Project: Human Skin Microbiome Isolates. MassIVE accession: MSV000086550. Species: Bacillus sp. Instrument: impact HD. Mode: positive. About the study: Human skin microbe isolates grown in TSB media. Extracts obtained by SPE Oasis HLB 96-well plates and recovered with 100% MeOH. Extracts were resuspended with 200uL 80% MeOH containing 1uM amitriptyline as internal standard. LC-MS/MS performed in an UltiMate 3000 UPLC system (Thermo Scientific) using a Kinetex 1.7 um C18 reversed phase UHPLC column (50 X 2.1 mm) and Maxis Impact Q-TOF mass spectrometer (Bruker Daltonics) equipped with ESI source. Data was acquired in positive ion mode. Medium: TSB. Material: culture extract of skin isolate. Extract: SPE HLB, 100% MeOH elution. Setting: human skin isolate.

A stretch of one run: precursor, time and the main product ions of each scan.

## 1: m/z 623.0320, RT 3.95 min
peak(125.9651, 5)
peak(189.0670, 8)
peak(269.9236, 5)
peak(289.9316, 8)
peak(291.9265, 5)
peak(329.9471, 5)
peak(331.9438, 13)
peak(333.9378, 5)
peak(351.9516, 10)
peak(353.9456, 5)
peak(373.9570, 5)
peak(393.9632, 24)
peak(413.9706, 15)
peak(415.9660, 15)
peak(455.9827, 22)
peak(457.9792, 7)
peak(475.9899, 23)
peak(477.9855, 38)
peak(540.0042, 100)
peak(541.0050, 10)
peak(558.0149, 32)
peak(623.0318, 86)

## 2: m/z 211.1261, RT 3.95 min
peak(70.0314, 91)
peak(72.0121, 13)
peak(86.0655, 22)
peak(92.9899, 14)
peak(98.0307, 58)
peak(110.0316, 9)
peak(111.9997, 12)
peak(114.0639, 43)
peak(121.0062, 8)
peak(127.0619, 13)
peak(138.1031, 68)
peak(139.1069, 8)
peak(148.9911, 8)
peak(153.0428, 26)
peak(154.0512, 100)
peak(155.0513, 9)
peak(155.1312, 12)
peak(166.0995, 8)
peak(167.1332, 7)
peak(183.1283, 29)
peak(184.1324, 7)
peak(211.1257, 88)

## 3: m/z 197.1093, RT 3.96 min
peak(70.0318, 47)
peak(71.0345, 4)
peak(72.0470, 14)
peak(92.9897, 3)
peak(98.0302, 31)
peak(98.9468, 7)
peak(100.0470, 12)
peak(111.9990, 5)
peak(124.0857, 37)
peak(126.0546, 4)
peak(127.0598, 5)
peak(132.9311, 3)
peak(136.9962, 4)
peak(137.0470, 4)
peak(141.1133, 10)
peak(152.0826, 7)
peak(153.0433, 17)
peak(154.0509, 100)
peak(155.0524, 4)
peak(169.1128, 21)
peak(195.0930, 5)
peak(197.1095, 46)

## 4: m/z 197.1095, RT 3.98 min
peak(70.0319, 39)
peak(72.0478, 12)
peak(92.9875, 4)
peak(98.0303, 34)
peak(98.9457, 9)
peak(99.0325, 5)
peak(100.0463, 7)
peak(111.9993, 11)
peak(116.9587, 6)
peak(124.0856, 38)
peak(126.0530, 8)
peak(127.0610, 6)
peak(136.0755, 4)
peak(141.1143, 11)
peak(150.9456, 6)
peak(152.0839, 4)
peak(153.0431, 13)
peak(154.0504, 100)
peak(155.0581, 9)
peak(169.1108, 25)
peak(180.0806, 4)
peak(197.1101, 25)

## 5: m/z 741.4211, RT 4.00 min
peak(86.0654, 3)
peak(129.0768, 3)
peak(183.1298, 4)
peak(211.1265, 4)
peak(227.1020, 13)
peak(231.1545, 5)
peak(255.0985, 55)
peak(256.1016, 10)
peak(283.0950, 100)
peak(284.0982, 20)
peak(285.1013, 3)
peak(380.1525, 93)
peak(381.1555, 23)
peak(382.1578, 2)
peak(441.3012, 3)
peak(465.2456, 8)
peak(466.2451, 4)
peak(493.2400, 21)
peak(494.2440, 9)
peak(495.2423, 2)
peak(606.3284, 4)
peak(622.0339, 2)

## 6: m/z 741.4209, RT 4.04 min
peak(70.0308, 8)
peak(86.0660, 7)
peak(120.0542, 10)
peak(129.0777, 9)
peak(155.0559, 5)
peak(171.0551, 11)
peak(183.1294, 8)
peak(189.0662, 8)
peak(211.1274, 6)
peak(226.1021, 5)
peak(227.0975, 11)
peak(255.0975, 58)
peak(256.1024, 10)
peak(263.1269, 8)
peak(283.0953, 100)
peak(284.0979, 26)
peak(380.1515, 91)
peak(381.1559, 28)
peak(465.2441, 9)
peak(493.2413, 22)
peak(494.2463, 7)
peak(622.0298, 8)

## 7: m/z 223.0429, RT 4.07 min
peak(91.0270, 8)
peak(98.9456, 7)
peak(112.9642, 4)
peak(116.9585, 6)
peak(118.9740, 4)
peak(130.9759, 17)
peak(148.9871, 8)
peak(150.9928, 5)
peak(154.0409, 4)
peak(169.0141, 17)
peak(181.0553, 4)
peak(190.9819, 76)
peak(191.9830, 12)
peak(192.9781, 4)
peak(194.9754, 5)
peak(206.9839, 4)
peak(207.0137, 68)
peak(208.0137, 10)
peak(208.9928, 100)
peak(209.1132, 4)
peak(209.9943, 12)
peak(210.9918, 12)

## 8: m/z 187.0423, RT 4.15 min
peak(98.9454, 6)
peak(100.9617, 15)
peak(102.9939, 5)
peak(105.9985, 8)
peak(112.0010, 20)
peak(112.9642, 9)
peak(116.9608, 11)
peak(118.9765, 8)
peak(121.0075, 8)
peak(124.9649, 55)
peak(130.9764, 25)
peak(140.0151, 7)
peak(142.9774, 81)
peak(144.9952, 14)
peak(148.9880, 15)
peak(160.9900, 100)
peak(163.0068, 10)
peak(179.0016, 80)

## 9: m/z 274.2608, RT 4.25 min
peak(70.0317, 3)
peak(88.0450, 10)
peak(102.0621, 7)
peak(105.0401, 4)
peak(106.0601, 5)
peak(117.0412, 3)
peak(134.9689, 3)
peak(148.9895, 4)
peak(155.0641, 4)
peak(161.1082, 4)
peak(166.9982, 4)
peak(169.0749, 4)
peak(191.0655, 6)
peak(212.2202, 5)
peak(230.2312, 4)
peak(256.2507, 18)
peak(274.2610, 100)

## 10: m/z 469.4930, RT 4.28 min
peak(70.0319, 52)
peak(84.0490, 31)
peak(110.0450, 32)
peak(115.0589, 15)
peak(120.0544, 40)
peak(129.0774, 68)
peak(130.9772, 25)
peak(136.0513, 55)
peak(148.9884, 30)
peak(166.0672, 12)
peak(169.1124, 24)
peak(181.1134, 17)
peak(197.1076, 19)
peak(226.1386, 35)
peak(231.1070, 38)
peak(245.1122, 12)
peak(263.1265, 41)
peak(264.1299, 11)
peak(266.1469, 25)
peak(292.0955, 38)
peak(310.1082, 100)
peak(311.1122, 21)

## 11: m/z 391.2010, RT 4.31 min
peak(86.0651, 5)
peak(110.0426, 10)
peak(120.0538, 7)
peak(130.9758, 7)
peak(148.9889, 8)
peak(166.9979, 8)
peak(185.0564, 5)
peak(197.1083, 24)
peak(198.1085, 4)
peak(223.0309, 6)
peak(389.2125, 4)
peak(391.2012, 100)

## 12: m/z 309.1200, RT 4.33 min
peak(93.0406, 5)
peak(111.0160, 11)
peak(130.9772, 6)
peak(135.0195, 4)
peak(137.0752, 5)
peak(153.0317, 27)
peak(163.0922, 8)
peak(167.0011, 4)
peak(181.1028, 8)
peak(191.0884, 10)
peak(205.0148, 4)
peak(209.0990, 100)
peak(210.1045, 5)
peak(237.0961, 19)
peak(309.1187, 22)

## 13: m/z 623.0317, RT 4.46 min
peak(269.9224, 5)
peak(287.9343, 4)
peak(289.9309, 8)
peak(291.9269, 5)
peak(329.9479, 4)
peak(331.9434, 13)
peak(333.9393, 4)
peak(351.9508, 10)
peak(353.9488, 5)
peak(373.9559, 4)
peak(391.9677, 4)
peak(393.9633, 26)
peak(413.9706, 16)
peak(415.9659, 13)
peak(455.9826, 22)
peak(457.9780, 7)
peak(475.9892, 23)
peak(477.9846, 40)
peak(540.0038, 100)
peak(541.0067, 10)
peak(558.0151, 34)
peak(623.0316, 84)

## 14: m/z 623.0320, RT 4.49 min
peak(125.9656, 4)
peak(269.9233, 5)
peak(289.9316, 8)
peak(290.9151, 4)
peak(291.9256, 4)
peak(329.9494, 5)
peak(331.9438, 14)
peak(351.9508, 8)
peak(353.9465, 5)
peak(373.9573, 4)
peak(393.9630, 24)
peak(395.9598, 5)
peak(413.9712, 15)
peak(415.9662, 13)
peak(455.9823, 20)
peak(457.9784, 6)
peak(475.9897, 23)
peak(477.9851, 36)
peak(540.0038, 100)
peak(541.0057, 9)
peak(558.0140, 33)
peak(623.0312, 83)

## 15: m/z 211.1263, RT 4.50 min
peak(70.0316, 71)
peak(72.0116, 13)
peak(86.0652, 32)
peak(92.9912, 7)
peak(98.0307, 92)
peak(108.0524, 6)
peak(110.0305, 8)
peak(112.9620, 6)
peak(114.0636, 34)
peak(125.0466, 10)
peak(127.0612, 11)
peak(130.9751, 14)
peak(138.1030, 67)
peak(140.1168, 7)
peak(153.0423, 8)
peak(154.0507, 100)
peak(155.1331, 11)
peak(166.1016, 9)
peak(167.1345, 12)
peak(183.1292, 35)
peak(194.0993, 8)
peak(211.1270, 97)

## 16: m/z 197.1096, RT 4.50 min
peak(70.0318, 37)
peak(72.0478, 18)
peak(80.0185, 4)
peak(83.9837, 4)
peak(92.9891, 4)
peak(98.0303, 60)
peak(98.9472, 10)
peak(100.0447, 8)
peak(124.0859, 51)
peak(125.0453, 5)
peak(127.0606, 5)
peak(137.0468, 14)
peak(141.1147, 13)
peak(153.0438, 15)
peak(154.0504, 100)
peak(155.0064, 4)
peak(155.0555, 14)
peak(167.0009, 6)
peak(169.1121, 50)
peak(180.0810, 13)
peak(195.0953, 4)
peak(197.1086, 58)

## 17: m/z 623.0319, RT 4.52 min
peak(269.9242, 5)
peak(287.9352, 5)
peak(289.9308, 8)
peak(290.9147, 5)
peak(291.9265, 4)
peak(329.9489, 4)
peak(331.9437, 12)
peak(351.9502, 9)
peak(353.9464, 5)
peak(393.9637, 24)
peak(395.9602, 4)
peak(413.9702, 14)
peak(415.9661, 14)
peak(455.9825, 20)
peak(457.9794, 6)
peak(475.9895, 22)
peak(477.9848, 37)
peak(478.9816, 4)
peak(540.0038, 100)
peak(541.0065, 10)
peak(558.0140, 31)
peak(623.0311, 76)

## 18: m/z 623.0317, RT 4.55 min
peak(269.9240, 4)
peak(287.9342, 4)
peak(289.9311, 6)
peak(290.9157, 4)
peak(291.9253, 4)
peak(331.9437, 11)
peak(333.9398, 4)
peak(351.9513, 9)
peak(353.9475, 4)
peak(373.9557, 4)
peak(393.9627, 23)
peak(395.9599, 4)
peak(413.9706, 13)
peak(415.9655, 13)
peak(455.9824, 20)
peak(457.9785, 6)
peak(475.9895, 20)
peak(477.9850, 38)
peak(540.0034, 100)
peak(541.0046, 9)
peak(558.0144, 32)
peak(623.0309, 85)

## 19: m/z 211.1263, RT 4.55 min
peak(70.0312, 75)
peak(72.0101, 17)
peak(86.0661, 35)
peak(92.9912, 11)
peak(98.0311, 77)
peak(110.0326, 8)
peak(112.0014, 7)
peak(114.0643, 36)
peak(125.0456, 8)
peak(127.0613, 16)
peak(137.0481, 7)
peak(138.1035, 64)
peak(139.1062, 12)
peak(148.9896, 7)
peak(153.0434, 20)
peak(154.0509, 100)
peak(155.1330, 19)
peak(183.1287, 37)
peak(184.1320, 6)
peak(194.0983, 16)
peak(197.1127, 7)
peak(211.1255, 89)

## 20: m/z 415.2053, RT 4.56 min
peak(70.0315, 4)
peak(84.9962, 2)
peak(91.0233, 5)
peak(107.0582, 11)
peak(110.0417, 5)
peak(119.0227, 2)
peak(119.0588, 100)
peak(120.0605, 15)
peak(129.0776, 2)
peak(130.9771, 6)
peak(133.0400, 5)
peak(135.0547, 8)
peak(143.0583, 2)
peak(148.9884, 4)

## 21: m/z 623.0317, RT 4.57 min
peak(269.9234, 6)
peak(289.9312, 7)
peak(290.9153, 6)
peak(291.9263, 5)
peak(329.9481, 6)
peak(331.9440, 14)
peak(333.9405, 5)
peak(351.9506, 11)
peak(353.9467, 5)
peak(373.9562, 5)
peak(393.9631, 26)
peak(395.9585, 5)
peak(413.9708, 17)
peak(415.9662, 16)
peak(455.9821, 24)
peak(457.9785, 6)
peak(475.9892, 26)
peak(477.9853, 44)
peak(540.0034, 100)
peak(541.0063, 9)
peak(558.0151, 35)
peak(623.0316, 84)

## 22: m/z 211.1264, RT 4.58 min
peak(70.0311, 63)
peak(72.0123, 11)
peak(83.9831, 10)
peak(86.0655, 22)
peak(92.9904, 8)
peak(98.0305, 89)
peak(110.0323, 10)
peak(112.0027, 7)
peak(114.0637, 37)
peak(127.0620, 8)
peak(130.9780, 11)
peak(137.0448, 13)
peak(138.1035, 79)
peak(148.9889, 9)
peak(153.0455, 11)
peak(154.0507, 79)
peak(155.0569, 11)
peak(155.1306, 25)
peak(167.0003, 10)
peak(183.1287, 59)
peak(194.1009, 10)
peak(211.1258, 100)

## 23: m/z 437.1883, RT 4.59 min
peak(70.0331, 1)
peak(84.0481, 1)
peak(91.0249, 1)
peak(110.0442, 2)
peak(119.0579, 1)
peak(120.0546, 1)
peak(129.0782, 1)
peak(130.9788, 1)
peak(136.0502, 1)
peak(167.0018, 1)
peak(197.1078, 1)
peak(223.0351, 1)
peak(246.9671, 1)
peak(303.1097, 4)
peak(304.1095, 1)
peak(326.1921, 1)
peak(375.1913, 1)
peak(397.1721, 13)
peak(398.1768, 1)
peak(399.1736, 1)
peak(415.1878, 3)
peak(437.1875, 100)

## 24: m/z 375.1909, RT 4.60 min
peak(130.9752, 8)
peak(148.9893, 9)
peak(154.9915, 4)
peak(166.9999, 3)
peak(179.0316, 9)
peak(194.0572, 3)
peak(195.0627, 3)
peak(211.0608, 20)
peak(212.0639, 6)
peak(223.0305, 3)
peak(287.0990, 3)
peak(302.1227, 8)
peak(315.1292, 3)
peak(319.1256, 12)
peak(320.1300, 3)
peak(343.1635, 66)
peak(344.1677, 18)
peak(345.1669, 3)
peak(358.1863, 100)
peak(359.1913, 30)
peak(360.1961, 7)
peak(375.1902, 93)

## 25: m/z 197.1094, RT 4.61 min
peak(70.0317, 35)
peak(71.0337, 6)
peak(72.0471, 18)
peak(92.9916, 4)
peak(95.0192, 20)
peak(98.0302, 60)
peak(100.0460, 17)
peak(110.0320, 4)
peak(121.0023, 28)
peak(124.0859, 52)
peak(125.0894, 4)
peak(126.0543, 5)
peak(127.0623, 5)
peak(132.9354, 4)
peak(137.0456, 14)
peak(141.1150, 17)
peak(149.0378, 4)
peak(152.0865, 5)
peak(153.0425, 24)
peak(154.0509, 100)
peak(169.1117, 36)
peak(197.1098, 33)

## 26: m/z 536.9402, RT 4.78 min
peak(129.0780, 3)
peak(130.9787, 4)
peak(136.0516, 3)
peak(148.9886, 7)
peak(166.9978, 5)
peak(169.1141, 4)
peak(186.1031, 4)
peak(197.1101, 5)
peak(263.1247, 10)
peak(264.1272, 3)
peak(405.1594, 4)
peak(409.1821, 4)
peak(423.1623, 6)
peak(443.1714, 14)
peak(461.1823, 100)
peak(462.1864, 16)
peak(463.1852, 6)
peak(464.1916, 5)
peak(465.1712, 4)
peak(479.1950, 30)
peak(480.1966, 13)
peak(481.1940, 4)

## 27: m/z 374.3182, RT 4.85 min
peak(120.0525, 5)
peak(130.9761, 11)
peak(148.9874, 13)
peak(167.0037, 7)
peak(223.0327, 8)
peak(255.2174, 100)
peak(256.2199, 26)
peak(257.2216, 5)
peak(374.3174, 7)

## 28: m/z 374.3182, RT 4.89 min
peak(84.0497, 3)
peak(120.0533, 3)
peak(130.9744, 21)
peak(148.9886, 16)
peak(167.0023, 5)
peak(223.0334, 4)
peak(255.1523, 2)
peak(255.2173, 100)
peak(256.2220, 17)
peak(257.2279, 4)

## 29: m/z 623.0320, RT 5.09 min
peak(269.9233, 6)
peak(287.9355, 5)
peak(289.9316, 9)
peak(290.9163, 5)
peak(291.9271, 5)
peak(329.9483, 5)
peak(331.9432, 14)
peak(351.9516, 11)
peak(353.9465, 6)
peak(373.9568, 5)
peak(393.9635, 26)
peak(395.9576, 5)
peak(413.9697, 16)
peak(415.9663, 15)
peak(455.9821, 23)
peak(457.9789, 7)
peak(475.9891, 25)
peak(477.9854, 41)
peak(540.0041, 100)
peak(541.0084, 9)
peak(558.0141, 31)
peak(623.0316, 76)

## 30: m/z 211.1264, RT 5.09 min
peak(70.0316, 42)
peak(72.0095, 5)
peak(86.0659, 32)
peak(92.9903, 7)
peak(96.0495, 5)
peak(98.0313, 100)
peak(98.9478, 5)
peak(110.0327, 6)
peak(114.0639, 27)
peak(124.0488, 5)
peak(125.0465, 7)
peak(137.0477, 5)
peak(138.1031, 70)
peak(140.1148, 5)
peak(153.0424, 18)
peak(154.0509, 91)
peak(155.1307, 9)
peak(166.1026, 6)
peak(183.1285, 39)
peak(185.0516, 7)
peak(194.0980, 10)
peak(211.1259, 65)

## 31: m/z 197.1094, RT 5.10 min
peak(70.0313, 49)
peak(71.0375, 5)
peak(72.0482, 11)
peak(92.9909, 6)
peak(98.0305, 75)
peak(100.0480, 7)
peak(106.0371, 5)
peak(111.9995, 6)
peak(124.0868, 38)
peak(141.1142, 26)
peak(153.0433, 22)
peak(154.0509, 100)
peak(155.0574, 5)
peak(169.1112, 42)
peak(180.0815, 8)
peak(197.1118, 42)

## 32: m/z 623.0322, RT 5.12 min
peak(125.9654, 4)
peak(269.9236, 5)
peak(287.9348, 4)
peak(289.9307, 6)
peak(290.9146, 4)
peak(329.9471, 5)
peak(331.9435, 12)
peak(333.9396, 4)
peak(351.9514, 9)
peak(353.9472, 4)
peak(393.9630, 24)
peak(395.9600, 4)
peak(413.9699, 14)
peak(415.9667, 13)
peak(455.9824, 19)
peak(457.9782, 7)
peak(475.9894, 21)
peak(477.9850, 38)
peak(540.0035, 100)
peak(541.0062, 9)
peak(558.0143, 32)
peak(623.0320, 82)

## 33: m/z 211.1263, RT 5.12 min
peak(70.0312, 65)
peak(72.0114, 8)
peak(86.0653, 43)
peak(98.0306, 85)
peak(110.0312, 6)
peak(114.0642, 21)
peak(125.0435, 6)
peak(126.0493, 5)
peak(127.0570, 7)
peak(130.9750, 6)
peak(137.0480, 9)
peak(138.1036, 63)
peak(153.0434, 16)
peak(154.0510, 100)
peak(155.0559, 9)
peak(155.1311, 15)
peak(165.1183, 6)
peak(166.1036, 6)
peak(183.1286, 37)
peak(184.1304, 5)
peak(185.0505, 5)
peak(211.1258, 62)

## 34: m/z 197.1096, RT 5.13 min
peak(70.0316, 43)
peak(72.0478, 12)
peak(91.0228, 7)
peak(98.0303, 74)
peak(100.0458, 8)
peak(111.9990, 6)
peak(124.0858, 33)
peak(125.0908, 6)
peak(141.1145, 17)
peak(152.0863, 5)
peak(153.0420, 10)
peak(154.0504, 100)
peak(155.0542, 11)
peak(169.1127, 34)
peak(180.0804, 12)
peak(195.0959, 5)
peak(197.1087, 40)

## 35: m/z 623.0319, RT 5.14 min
peak(269.9244, 6)
peak(287.9343, 5)
peak(289.9304, 7)
peak(290.9160, 5)
peak(291.9265, 4)
peak(329.9476, 4)
peak(331.9445, 13)
peak(333.9399, 4)
peak(351.9510, 9)
peak(353.9464, 5)
peak(393.9635, 24)
peak(395.9607, 5)
peak(413.9698, 16)
peak(415.9668, 14)
peak(455.9826, 19)
peak(457.9793, 6)
peak(475.9894, 23)
peak(477.9854, 36)
peak(540.0039, 100)
peak(541.0059, 9)
peak(558.0152, 30)
peak(623.0319, 74)

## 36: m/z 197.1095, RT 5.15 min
peak(70.0328, 37)
peak(72.0463, 11)
peak(98.0303, 67)
peak(99.0344, 5)
peak(100.0467, 7)
peak(121.0036, 5)
peak(123.0695, 4)
peak(124.0855, 47)
peak(126.0530, 8)
peak(137.0459, 8)
peak(141.1150, 19)
peak(151.0954, 4)
peak(152.0850, 5)
peak(153.0425, 15)
peak(154.0508, 100)
peak(155.0511, 5)
peak(169.1115, 26)
peak(180.0806, 8)
peak(195.0905, 6)
peak(197.1104, 39)

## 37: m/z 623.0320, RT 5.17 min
peak(269.9241, 5)
peak(287.9358, 5)
peak(289.9306, 7)
peak(290.9143, 5)
peak(291.9264, 4)
peak(311.9364, 5)
peak(331.9433, 13)
peak(351.9509, 9)
peak(353.9481, 5)
peak(373.9570, 6)
peak(393.9638, 24)
peak(395.9606, 5)
peak(413.9700, 16)
peak(415.9658, 13)
peak(455.9827, 24)
peak(457.9792, 7)
peak(475.9913, 24)
peak(477.9847, 40)
peak(540.0038, 100)
peak(541.0048, 9)
peak(558.0148, 33)
peak(623.0318, 79)

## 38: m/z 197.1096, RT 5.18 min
peak(70.0306, 33)
peak(72.0475, 12)
peak(92.9903, 7)
peak(98.0300, 56)
peak(110.0329, 7)
peak(111.9981, 5)
peak(112.0876, 4)
peak(124.0860, 42)
peak(137.0458, 7)
peak(141.1163, 15)
peak(152.0850, 4)
peak(153.0438, 24)
peak(154.0506, 100)
peak(169.1128, 29)
peak(180.0797, 4)
peak(197.1095, 42)

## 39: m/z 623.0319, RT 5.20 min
peak(125.9656, 4)
peak(269.9229, 5)
peak(289.9305, 7)
peak(290.9151, 5)
peak(291.9268, 5)
peak(329.9474, 4)
peak(331.9447, 13)
peak(333.9406, 4)
peak(351.9499, 9)
peak(353.9473, 5)
peak(393.9633, 22)
peak(395.9601, 4)
peak(413.9703, 16)
peak(415.9659, 14)
peak(455.9828, 21)
peak(457.9784, 7)
peak(475.9897, 22)
peak(477.9860, 38)
peak(540.0041, 100)
peak(541.0065, 9)
peak(558.0150, 33)
peak(623.0314, 79)

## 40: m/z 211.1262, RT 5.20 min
peak(70.0317, 82)
peak(72.0110, 16)
peak(86.0657, 45)
peak(98.0310, 80)
peak(99.0339, 6)
peak(114.0637, 49)
peak(125.0445, 6)
peak(126.0538, 7)
peak(127.0608, 6)
peak(130.9763, 10)
peak(137.0479, 10)
peak(138.1018, 61)
peak(139.1048, 6)
peak(153.0411, 6)
peak(154.0507, 100)
peak(155.0582, 6)
peak(155.1307, 14)
peak(165.1165, 6)
peak(166.0995, 10)
peak(183.1286, 33)
peak(211.1259, 88)

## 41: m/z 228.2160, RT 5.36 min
peak(86.0650, 7)
peak(88.0447, 10)
peak(102.0629, 14)
peak(144.1151, 7)
peak(148.0619, 6)
peak(181.0756, 15)
peak(228.2152, 100)

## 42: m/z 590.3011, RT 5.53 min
peak(164.1051, 2)
peak(244.0734, 7)
peak(311.2824, 100)
peak(312.2864, 29)
peak(313.2871, 2)
peak(314.2977, 4)
peak(510.3421, 3)
peak(511.3473, 3)
peak(547.2846, 6)
peak(548.2997, 3)

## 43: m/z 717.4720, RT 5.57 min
peak(83.0545, 4)
peak(115.0583, 4)
peak(176.0174, 6)
peak(176.9733, 6)
peak(183.0934, 5)
peak(194.9841, 100)
peak(195.9886, 6)
peak(197.1122, 5)
peak(201.1032, 6)
peak(219.0609, 4)
peak(231.0647, 7)
peak(247.0562, 4)
peak(286.1247, 12)
peak(355.2067, 4)
peak(475.2334, 6)
peak(523.4695, 14)
peak(524.4650, 10)
peak(545.4508, 7)
peak(717.4655, 16)

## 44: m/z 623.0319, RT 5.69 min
peak(125.9657, 4)
peak(289.9315, 6)
peak(290.9160, 5)
peak(291.9261, 4)
peak(329.9478, 5)
peak(331.9438, 13)
peak(333.9404, 5)
peak(351.9517, 9)
peak(352.9366, 4)
peak(353.9453, 5)
peak(373.9576, 4)
peak(393.9640, 24)
peak(413.9709, 15)
peak(415.9659, 14)
peak(455.9823, 20)
peak(457.9792, 6)
peak(475.9895, 22)
peak(477.9860, 39)
peak(540.0041, 100)
peak(541.0076, 9)
peak(558.0154, 34)
peak(623.0316, 85)

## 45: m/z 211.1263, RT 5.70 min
peak(70.0319, 51)
peak(82.0333, 5)
peak(86.0654, 18)
peak(98.0312, 100)
peak(114.0647, 21)
peak(122.0570, 6)
peak(126.0522, 5)
peak(127.0593, 8)
peak(138.1019, 68)
peak(139.1059, 8)
peak(150.0400, 6)
peak(153.0439, 8)
peak(154.0507, 63)
peak(155.1312, 14)
peak(166.1008, 7)
peak(167.1312, 5)
peak(183.1277, 26)
peak(194.0993, 7)
peak(211.1258, 51)

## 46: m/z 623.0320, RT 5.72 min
peak(125.9655, 5)
peak(269.9245, 5)
peak(287.9350, 5)
peak(289.9316, 9)
peak(290.9148, 4)
peak(291.9258, 4)
peak(329.9483, 5)
peak(331.9448, 12)
peak(351.9518, 9)
peak(353.9480, 6)
peak(393.9632, 26)
peak(395.9597, 5)
peak(413.9714, 15)
peak(415.9669, 14)
peak(455.9831, 21)
peak(457.9775, 8)
peak(475.9893, 23)
peak(477.9852, 39)
peak(540.0040, 100)
peak(541.0070, 9)
peak(558.0152, 36)
peak(623.0310, 76)

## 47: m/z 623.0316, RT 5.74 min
peak(269.9240, 5)
peak(287.9340, 5)
peak(289.9309, 8)
peak(290.9163, 5)
peak(329.9492, 5)
peak(331.9439, 13)
peak(333.9389, 5)
peak(351.9504, 9)
peak(353.9474, 5)
peak(373.9566, 5)
peak(393.9642, 24)
peak(395.9603, 5)
peak(413.9707, 15)
peak(415.9656, 16)
peak(455.9826, 23)
peak(457.9777, 7)
peak(475.9895, 24)
peak(477.9855, 42)
peak(540.0033, 100)
peak(541.0057, 10)
peak(558.0150, 34)
peak(623.0309, 82)

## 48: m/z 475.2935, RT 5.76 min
peak(251.0317, 100)
peak(252.0358, 15)
peak(269.0453, 4)
peak(307.0978, 72)
peak(308.1004, 21)
peak(363.1631, 71)
peak(364.1694, 13)

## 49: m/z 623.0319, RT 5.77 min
peak(269.9244, 4)
peak(287.9353, 5)
peak(289.9319, 8)
peak(290.9144, 5)
peak(331.9450, 12)
peak(333.9404, 5)
peak(349.9555, 4)
peak(351.9513, 9)
peak(353.9474, 4)
peak(373.9567, 4)
peak(393.9637, 22)
peak(413.9709, 14)
peak(415.9658, 12)
peak(455.9824, 18)
peak(457.9814, 6)
peak(475.9897, 22)
peak(477.9850, 37)
peak(478.9864, 4)
peak(540.0040, 100)
peak(541.0086, 9)
peak(558.0140, 30)
peak(623.0319, 78)

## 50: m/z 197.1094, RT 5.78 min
peak(70.0318, 38)
peak(72.0479, 9)
peak(98.0309, 47)
peak(123.0654, 4)
peak(124.0859, 33)
peak(125.0446, 5)
peak(137.0461, 10)
peak(141.1153, 14)
peak(152.0833, 5)
peak(153.0424, 20)
peak(154.0509, 100)
peak(155.0563, 6)
peak(169.1119, 29)
peak(197.1098, 26)

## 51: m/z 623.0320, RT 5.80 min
peak(125.9657, 6)
peak(269.9229, 5)
peak(287.9360, 6)
peak(289.9319, 9)
peak(290.9160, 5)
peak(291.9279, 5)
peak(331.9438, 16)
peak(351.9508, 10)
peak(353.9459, 4)
peak(373.9570, 5)
peak(393.9633, 26)
peak(413.9705, 16)
peak(415.9665, 15)
peak(455.9831, 23)
peak(457.9798, 6)
peak(475.9902, 23)
peak(477.9848, 38)
peak(478.9840, 5)
peak(540.0041, 100)
peak(541.0072, 9)
peak(558.0145, 32)
peak(623.0317, 82)

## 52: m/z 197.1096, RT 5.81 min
peak(70.0319, 64)
peak(72.0475, 5)
peak(91.0234, 8)
peak(98.0304, 59)
peak(100.0470, 7)
peak(124.0856, 38)
peak(127.0616, 5)
peak(135.0678, 7)
peak(137.0494, 5)
peak(141.1139, 20)
peak(149.0828, 7)
peak(152.0859, 6)
peak(153.0464, 13)
peak(154.0513, 100)
peak(169.1111, 21)
peak(195.0948, 9)
peak(197.1082, 27)

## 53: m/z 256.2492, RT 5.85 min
peak(88.0446, 12)
peak(97.0336, 2)
peak(102.0619, 12)
peak(116.0777, 3)
peak(130.0980, 2)
peak(130.9770, 3)
peak(158.1283, 4)
peak(172.1499, 2)
peak(256.2487, 100)

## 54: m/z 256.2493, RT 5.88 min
peak(88.0447, 14)
peak(102.0625, 13)
peak(116.0772, 5)
peak(186.1676, 3)
peak(256.2485, 100)

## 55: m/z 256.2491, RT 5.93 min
peak(74.0273, 5)
peak(88.0450, 17)
peak(95.0557, 5)
peak(100.0473, 4)
peak(102.0616, 11)
peak(116.0795, 8)
peak(172.1510, 7)
peak(256.2496, 100)

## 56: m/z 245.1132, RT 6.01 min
peak(70.0312, 5)
peak(107.0318, 7)
peak(120.0554, 33)
peak(121.0560, 6)
peak(124.0612, 100)
peak(131.0264, 6)
peak(148.0634, 20)
peak(154.0514, 18)
peak(165.0909, 7)

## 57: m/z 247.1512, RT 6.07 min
peak(70.0320, 6)
peak(83.0281, 7)
peak(98.0307, 13)
peak(103.0244, 7)
peak(107.0330, 8)
peak(120.0537, 19)
peak(124.0610, 100)
peak(148.0642, 27)
peak(153.0404, 5)
peak(154.0523, 34)

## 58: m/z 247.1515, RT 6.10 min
peak(70.0317, 6)
peak(107.0314, 11)
peak(120.0539, 32)
peak(124.0601, 100)
peak(148.0621, 13)
peak(149.0661, 4)
peak(153.0424, 4)
peak(154.0506, 21)
peak(165.0946, 10)
peak(245.1100, 4)

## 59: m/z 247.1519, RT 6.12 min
peak(83.0283, 8)
peak(107.0318, 9)
peak(120.0541, 21)
peak(124.0607, 100)
peak(148.0610, 20)
peak(154.0532, 13)
peak(165.0915, 7)
peak(172.0874, 5)
peak(189.0955, 4)

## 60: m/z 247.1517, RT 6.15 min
peak(70.0307, 5)
peak(98.0313, 9)
peak(103.0238, 4)
peak(107.0331, 7)
peak(120.0528, 15)
peak(124.0613, 100)
peak(125.0644, 5)
peak(148.0641, 25)
peak(153.0440, 4)
peak(154.0515, 18)
peak(165.0930, 6)
peak(172.0892, 6)
